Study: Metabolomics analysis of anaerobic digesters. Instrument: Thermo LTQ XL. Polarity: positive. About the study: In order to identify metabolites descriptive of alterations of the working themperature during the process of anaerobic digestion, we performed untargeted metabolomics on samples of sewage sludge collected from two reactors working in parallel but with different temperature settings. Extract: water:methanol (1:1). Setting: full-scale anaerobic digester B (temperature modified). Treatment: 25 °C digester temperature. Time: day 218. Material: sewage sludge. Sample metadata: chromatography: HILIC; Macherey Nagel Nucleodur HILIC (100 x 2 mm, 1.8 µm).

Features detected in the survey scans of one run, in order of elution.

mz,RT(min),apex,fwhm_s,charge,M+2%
98.975,12.96,9.7e3,18,-,-
105.995,12.97,8.2e3,12,-,-
206.046,12.99,9.5e3,25,-,-
326.067,13.00,5.3e4,14,-,-
286.126,13.00,1.2e4,12,-,-
325.073,13.02,7.1e4,24,-,-
463.302,13.02,3.6e4,62,-,-
158.912,13.02,8.2e3,9,-,-
402.046,13.03,1.4e4,79,-,-
220.941,13.03,9.5e3,7,-,-
81.987,13.05,5.0e4,7,-,-
375.250,13.05,1.1e4,16,-,-
284.085,13.05,8.8e3,11,-,-
98.919,13.05,8.1e3,7,-,-
165.109,13.06,1.2e5,15,1,-
326.067,13.06,5.4e4,15,1,-
508.331,13.06,1.2e4,50,-,-
268.097,13.08,4.0e4,6,-,-
239.106,13.08,2.6e4,26,-,-
288.117,13.08,2.2e4,18,-,-
77.071,13.08,1.6e4,13,-,-
450.651,13.08,1.4e4,5,-,-
98.919,13.08,1.3e4,27,-,-
398.002,13.08,9.0e3,11,-,-
224.127,13.08,7.9e3,7,-,-
243.288,13.09,9.6e3,12,-,-
142.947,13.09,9.1e3,10,-,-
285.974,13.09,7.7e3,8,-,-
153.090,13.09,7.5e3,20,-,-
192.141,13.12,8.7e4,74,-,-
112.896,13.12,2.3e4,26,-,-
82.026,13.12,2.0e4,14,-,-
480.280,13.12,1.1e4,25,-,-
123.091,13.14,2.9e5,30,-,-
286.100,13.14,1.2e4,14,-,-
568.332,13.14,1.1e4,26,-,-
286.122,13.15,3.1e4,7,-,-
286.128,13.15,1.5e4,12,-,-
179.035,13.15,1.1e4,20,-,-
207.158,13.17,8.3e3,9,-,-
118.086,13.18,3.4e4,10,-,-
98.975,13.18,8.4e3,9,-,-
88.075,13.20,9.4e4,77,-,-
165.115,13.20,1.3e4,7,-,-
181.028,13.23,1.0e5,27,-,-
420.280,13.23,1.2e4,23,-,-
309.098,13.24,4.9e4,17,-,-
311.095,13.24,1.8e4,7,-,-
222.152,13.26,1.4e4,31,-,-
60.043,13.26,1.3e4,6,-,-
286.106,13.27,2.7e4,19,-,-
60.045,13.27,9.1e3,9,-,-
166.114,13.29,8.5e3,22,-,-
288.117,13.30,2.1e4,18,-,-
273.167,13.30,1.2e4,19,-,-
224.128,13.30,7.7e3,5,-,-
325.073,13.31,6.9e4,12,-,-
326.067,13.31,4.7e4,21,-,-
419.276,13.31,3.5e4,107,-,-
65.019,13.31,3.4e4,10,-,-
268.103,13.31,1.9e4,13,-,-
316.985,13.31,1.8e4,16,-,-
146.099,13.31,1.1e4,7,-,-
158.984,13.31,1.1e4,32,-,-
386.073,13.31,9.9e3,14,-,-
200.019,13.31,9.8e3,7,-,-
114.893,13.31,9.6e3,53,-,-
77.071,13.34,1.5e4,16,-,-
289.113,13.34,1.2e4,29,-,-
105.042,13.37,5.3e4,20,-,-
80.948,13.37,1.1e4,31,-,-
198.950,13.37,1.0e4,12,-,-
406.202,13.37,8.1e3,10,-,-
74.096,13.39,1.0e5,55,-,-
117.113,13.39,1.3e4,44,-,-
136.940,13.40,3.5e5,18,-,-
140.001,13.40,1.2e5,34,-,-
268.097,13.40,3.0e4,8,-,-
150.094,13.40,2.0e4,4,-,-
123.091,13.42,3.9e5,14,-,-
109.076,13.42,1.0e4,8,-,-
384.025,13.42,9.7e3,12,-,-
217.104,13.43,8.9e3,17,-,-
200.026,13.43,8.5e3,6,-,-
286.107,13.45,2.4e4,7,-,-
146.099,13.45,1.2e4,7,-,-
286.083,13.45,9.0e3,5,-,-
123.091,13.46,4.1e5,7,-,-
420.971,13.48,8.3e3,18,-,-
192.141,13.49,1.0e5,91,-,-
164.171,13.49,1.2e4,51,-,-
104.992,13.51,3.2e5,6,-,-
306.264,13.51,8.7e3,5,-,-
158.912,13.51,7.9e3,6,-,-
309.099,13.52,3.9e4,9,-,-
176.139,13.52,3.1e4,20,-,-
414.321,13.52,1.4e4,7,-,-
207.159,13.52,1.0e4,19,-,-
83.060,13.52,8.3e3,22,-,-
284.085,13.54,1.5e4,17,-,-
158.921,13.54,9.5e3,7,-,-
455.347,13.54,8.9e3,23,-,-
286.100,13.54,8.8e3,14,-,-
82.970,13.54,7.9e3,12,-,-
81.987,13.55,6.7e4,47,-,-
325.073,13.55,4.2e4,5,-,-
344.984,13.55,7.6e3,7,-,-
286.108,13.57,2.2e4,5,-,-
480.279,13.57,1.1e4,12,-,-
131.162,13.57,9.7e3,18,-,-
178.125,13.58,5.4e4,60,-,-
118.086,13.58,4.4e4,79,-,-
158.996,13.60,1.3e5,25,-,-
112.896,13.60,2.1e4,10,-,-
60.057,13.60,1.2e4,9,-,-
326.068,13.61,3.4e4,12,-,-
104.107,13.61,2.5e4,5,-,-
164.123,13.61,8.1e3,7,-,-
259.060,13.61,7.5e3,7,-,-
131.117,13.63,8.8e4,15,-,-
286.123,13.63,1.3e4,8,-,-
278.955,13.64,8.1e4,69,-,-
98.975,13.64,5.4e4,3,-,-
164.106,13.64,5.0e4,9,-,-
384.082,13.64,3.9e4,29,-,-
200.018,13.64,2.8e4,10,-,-
201.020,13.64,1.4e4,4,-,-
273.167,13.64,9.1e3,4,-,-
90.526,13.64,9.1e3,8,-,-
320.978,13.64,7.9e3,6,-,-
180.978,13.66,3.3e5,51,-,-
158.012,13.66,2.7e5,5,-,-
165.109,13.66,2.4e5,36,1,-
338.967,13.66,1.0e5,108,-,-
164.106,13.66,6.9e4,14,-,-
316.001,13.66,3.2e4,22,-,-
261.047,13.66,1.3e4,23,-,-
420.969,13.66,1.2e4,10,-,-
324.061,13.66,1.2e4,20,-,-
98.000,13.66,8.6e3,18,-,-
200.019,13.67,3.9e4,16,-,-
200.016,13.67,1.8e4,10,-,-
307.488,13.67,1.6e4,7,-,-
60.043,13.67,1.0e4,26,-,-
512.929,13.67,1.0e4,6,-,-
105.042,13.69,2.3e4,9,-,-
81.520,13.70,1.8e4,9,-,-
153.090,13.70,9.2e3,8,-,-
241.528,13.72,2.6e4,12,-,-
420.971,13.72,1.4e4,21,-,-
192.052,13.72,9.6e3,11,-,-
257.968,13.72,9.4e3,6,-,-
200.011,13.72,7.6e3,6,-,-
282.013,13.73,8.1e3,9,-,-
222.005,13.76,1.1e5,40,-,-
325.073,13.76,4.0e4,17,-,-
118.086,13.76,3.0e4,15,-,-
524.306,13.76,2.9e4,6,-,-
260.196,13.76,2.9e4,23,-,-
358.012,13.76,2.2e4,20,-,-
391.284,13.76,1.3e4,20,-,-
158.983,13.76,1.2e4,19,-,-
151.096,13.76,1.2e4,25,-,-
146.093,13.77,2.2e4,16,-,-
65.019,13.77,2.1e4,28,-,-
256.947,13.77,1.3e4,9,-,-
274.187,13.77,1.3e4,12,-,-
98.965,13.77,8.2e3,7,-,-
309.098,13.79,1.7e4,10,-,-
139.988,13.79,9.0e3,14,-,-
191.022,13.79,8.2e3,20,-,-
261.131,13.79,7.6e3,8,-,-
200.019,13.80,4.1e4,12,-,-
568.331,13.80,1.1e4,26,-,-
301.984,13.80,1.0e4,22,-,-
98.975,13.82,3.7e4,16,-,-
551.354,13.82,1.3e4,12,-,-
286.107,13.83,1.8e4,20,-,-
159.015,13.83,1.1e4,10,-,-
155.154,13.83,1.0e4,12,-,-
164.102,13.85,2.0e4,15,-,-
200.030,13.85,1.5e4,21,-,-
164.121,13.85,1.4e4,7,-,-
197.960,13.86,1.2e4,28,-,-
199.001,13.86,1.2e4,25,-,-
289.113,13.86,1.1e4,8,-,-
140.004,13.86,1.0e4,9,-,-
258.971,13.86,7.6e3,8,-,-
240.999,13.88,1.1e5,108,-,-
287.116,13.88,9.9e4,5,-,-
261.130,13.88,8.5e3,5,-,-
464.306,13.88,7.8e3,5,-,-
279.159,13.89,2.4e4,12,-,-
77.071,13.89,2.2e4,13,-,-
81.520,13.89,1.2e4,9,-,-
185.021,13.89,1.1e4,6,-,-
158.996,13.92,4.1e5,9,-,-
200.014,13.92,1.4e4,16,-,-
164.096,13.92,9.2e3,13,-,-
157.998,13.92,7.6e3,24,-,-
183.047,13.94,2.5e4,27,-,-
436.944,13.94,1.6e4,16,-,-
81.987,13.95,4.6e4,10,-,-
105.042,13.95,3.0e4,19,-,-
96.922,13.95,1.9e4,24,-,-
309.099,13.97,1.7e4,13,-,-
480.279,13.97,1.1e4,11,-,-
98.918,13.97,8.3e3,7,-,-
165.109,13.98,2.6e5,14,1,-
146.099,13.98,1.5e4,20,-,-
303.067,13.98,1.4e4,17,-,-
398.989,13.98,8.2e3,12,-,-
257.976,13.98,7.5e3,6,-,-
123.091,14.00,4.0e5,11,-,-
158.012,14.00,2.2e5,24,-,-
268.097,14.00,1.8e4,4,-,-
307.488,14.00,1.5e4,35,-,-
287.116,14.01,9.6e4,15,-,-
82.026,14.01,1.8e4,38,-,-
464.305,14.01,9.9e3,12,-,-
158.983,14.03,1.9e4,14,-,-
259.060,14.03,9.0e3,10,-,-
90.525,14.04,1.0e4,14,-,-
164.140,14.04,8.3e3,5,-,-
590.426,14.04,7.7e3,15,-,-
155.154,14.04,7.7e3,11,-,-
256.950,14.06,1.7e4,22,-,-
185.021,14.07,1.2e4,12,-,-
193.142,14.07,8.4e3,19,-,-
324.061,14.08,8.5e3,7,-,-
104.107,14.10,3.0e4,12,-,-
326.068,14.10,2.3e4,8,-,-
158.000,14.10,1.1e4,30,-,-
256.953,14.10,9.9e3,4,-,-
162.989,14.10,9.2e3,14,-,-
217.104,14.11,1.0e4,11,-,-
455.348,14.11,9.7e3,8,-,-
105.042,14.13,2.5e4,13,-,-
164.120,14.13,1.4e4,33,-,-
242.087,14.14,2.1e4,17,-,-
420.971,14.14,1.5e4,22,-,-
197.960,14.14,9.1e3,9,-,-
59.073,14.14,8.6e3,8,-,-
168.123,14.14,8.2e3,12,-,-
167.110,14.16,1.0e4,12,-,-
153.090,14.16,9.4e3,4,-,-
326.069,14.17,1.2e4,7,-,-
262.042,14.17,1.2e4,12,-,-
256.945,14.17,1.2e4,6,-,-
219.037,14.19,2.5e4,21,-,-
325.073,14.19,2.5e4,9,-,-
309.098,14.19,1.8e4,8,-,-
524.305,14.19,1.1e4,15,-,-
146.980,14.19,9.2e3,15,-,-
123.091,14.20,4.3e5,8,-,-
165.109,14.20,2.5e5,11,-,-
166.106,14.20,1.6e5,53,-,-
164.079,14.22,1.7e4,21,-,-
164.140,14.22,1.7e4,18,-,-
325.069,14.22,1.1e4,4,-,-
199.982,14.22,9.2e3,16,-,-
200.063,14.22,8.5e3,8,-,-
80.993,14.23,1.8e4,24,-,-
181.981,14.23,1.1e4,39,-,-
140.004,14.23,9.2e3,6,-,-
259.060,14.25,8.5e3,7,-,-
232.929,14.26,7.4e3,15,-,-
105.042,14.28,3.2e4,30,-,-
200.018,14.28,3.1e4,8,-,-
158.984,14.28,3.0e4,8,-,-
146.094,14.28,2.0e4,4,-,-
287.117,14.29,9.8e4,35,-,-
124.086,14.29,1.2e4,9,-,-
464.306,14.29,8.5e3,4,-,-
268.097,14.31,1.7e4,23,-,-
79.991,14.31,1.4e4,5,-,-
286.120,14.31,1.3e4,6,-,-
153.090,14.31,9.0e3,4,-,-
61.047,14.32,1.4e4,65,-,-
192.052,14.32,8.6e3,6,-,-
165.109,14.34,2.5e5,6,1,-
146.093,14.34,2.0e4,19,-,-
104.107,14.34,2.0e4,14,-,-
139.990,14.34,1.4e4,31,-,-
139.988,14.34,1.3e4,47,-,-
228.493,14.34,1.0e4,9,-,-
256.939,14.34,9.7e3,10,-,-
355.944,14.34,8.9e3,11,-,-
158.985,14.35,2.7e4,5,-,-
309.099,14.35,1.7e4,11,-,-
256.951,14.35,1.3e4,16,-,-
449.217,14.35,1.1e4,9,-,-
200.009,14.35,9.9e3,12,-,-
158.987,14.37,1.5e4,7,-,-
139.991,14.37,1.3e4,14,-,-
164.106,14.38,1.0e5,7,-,-
101.071,14.38,5.6e4,73,-,-
200.019,14.38,5.5e4,20,-,-
59.059,14.38,4.0e4,13,-,-
268.098,14.38,2.6e4,8,-,-
240.015,14.38,2.2e4,49,-,-
79.990,14.38,2.1e4,4,-,-
325.073,14.38,1.8e4,6,-,-
165.013,14.38,1.2e4,6,-,-
288.117,14.38,9.8e3,8,-,-
123.091,14.40,4.1e5,5,-,-
98.975,14.40,4.5e4,14,-,-
256.956,14.40,8.3e3,12,-,-
114.091,14.41,1.9e4,15,-,-
158.012,14.43,2.5e5,15,-,-
112.895,14.43,1.7e4,55,-,-
98.965,14.43,9.0e3,9,-,-
243.287,14.44,1.3e4,24,-,-
185.021,14.44,8.6e3,5,-,-
499.373,14.44,7.9e3,9,-,-
81.988,14.45,5.9e4,73,-,-
77.071,14.45,1.8e4,12,-,-
309.098,14.45,1.2e4,22,-,-
124.024,14.45,1.1e4,7,-,-
391.224,14.45,9.3e3,10,-,-
282.013,14.47,3.4e4,23,-,-
200.029,14.47,1.9e4,11,-,-
146.099,14.47,1.3e4,39,-,-
320.978,14.47,1.1e4,12,-,-
168.123,14.47,1.1e4,15,-,-
96.921,14.47,1.1e4,12,-,-
322.990,14.47,7.9e3,14,-,-
105.042,14.48,2.9e4,12,-,-
246.181,14.48,1.9e4,15,-,-
166.114,14.48,1.3e4,28,-,-
193.142,14.48,1.2e4,9,-,-
274.274,14.48,1.1e4,42,-,-
358.368,14.48,1.0e4,12,-,-
208.557,14.48,9.8e3,12,-,-
183.061,14.50,4.8e4,24,-,-
202.056,14.50,2.4e4,18,-,-
262.042,14.50,1.7e4,12,-,-
256.939,14.50,1.1e4,18,-,-
306.264,14.50,8.0e3,15,-,-
72.879,14.50,7.7e3,8,-,-
165.050,14.51,3.9e4,26,-,-
164.122,14.51,1.4e4,23,-,-
398.989,14.51,9.9e3,8,-,-
175.119,14.53,3.9e4,20,-,-
301.008,14.53,2.4e4,20,-,-
104.107,14.53,1.8e4,13,-,-
201.072,14.53,1.6e4,26,-,-
339.971,14.56,1.3e4,31,-,-
590.426,14.56,1.0e4,20,-,-
157.998,14.56,9.5e3,33,-,-
184.045,14.57,1.0e5,25,1,12
228.494,14.57,1.6e4,5,-,-
79.990,14.57,1.3e4,4,-,-
146.093,14.59,1.9e4,9,-,-
138.938,14.59,1.3e4,12,-,-
458.347,14.60,1.8e4,33,-,-
77.071,14.60,1.6e4,15,-,-
261.047,14.60,1.4e4,16,-,-
142.034,14.60,1.3e4,19,-,-
365.969,14.60,1.2e4,12,-,-
256.947,14.62,1.7e4,16,-,-
197.960,14.62,1.2e4,7,-,-
82.026,14.62,1.2e4,31,-,-
146.980,14.62,1.1e4,23,-,-
122.964,14.62,9.0e3,12,-,-
305.157,14.62,8.5e3,11,-,-
325.073,14.63,1.7e4,26,-,-
455.348,14.63,1.2e4,17,-,-
153.090,14.63,7.6e3,9,-,-
199.039,14.65,3.5e5,64,-,-
165.109,14.65,2.6e5,10,-,-
164.171,14.65,1.7e4,81,-,-
164.095,14.65,8.3e3,4,-,-
167.110,14.66,1.2e4,24,-,-
131.162,14.68,8.4e3,8,-,-
104.107,14.69,2.0e4,11,-,-
90.526,14.69,1.8e4,29,-,-
415.957,14.69,1.4e4,13,-,-
181.982,14.69,8.5e3,6,-,-
158.012,14.71,4.0e5,17,-,-
123.091,14.71,3.7e5,4,-,-
200.018,14.71,5.1e4,4,-,-
200.014,14.71,2.2e4,21,-,-
356.940,14.71,1.1e4,24,-,-
286.108,14.71,1.1e4,5,-,-
199.001,14.71,8.3e3,10,-,-
256.973,14.72,1.1e5,152,-,-
98.975,14.72,5.9e4,7,-,-
237.979,14.72,3.8e4,97,-,-
141.005,14.72,3.5e4,27,-,-
159.999,14.72,2.8e4,14,-,-
143.994,14.72,1.8e4,28,-,-
185.021,14.72,1.5e4,34,-,-
512.930,14.72,1.3e4,6,-,-
192.052,14.72,1.2e4,20,-,-
200.035,14.72,1.0e4,14,-,-
316.985,14.74,4.0e5,85,-,-
90.525,14.74,1.8e4,8,-,-
301.984,14.74,1.7e4,29,-,-
107.031,14.74,1.6e4,16,-,-
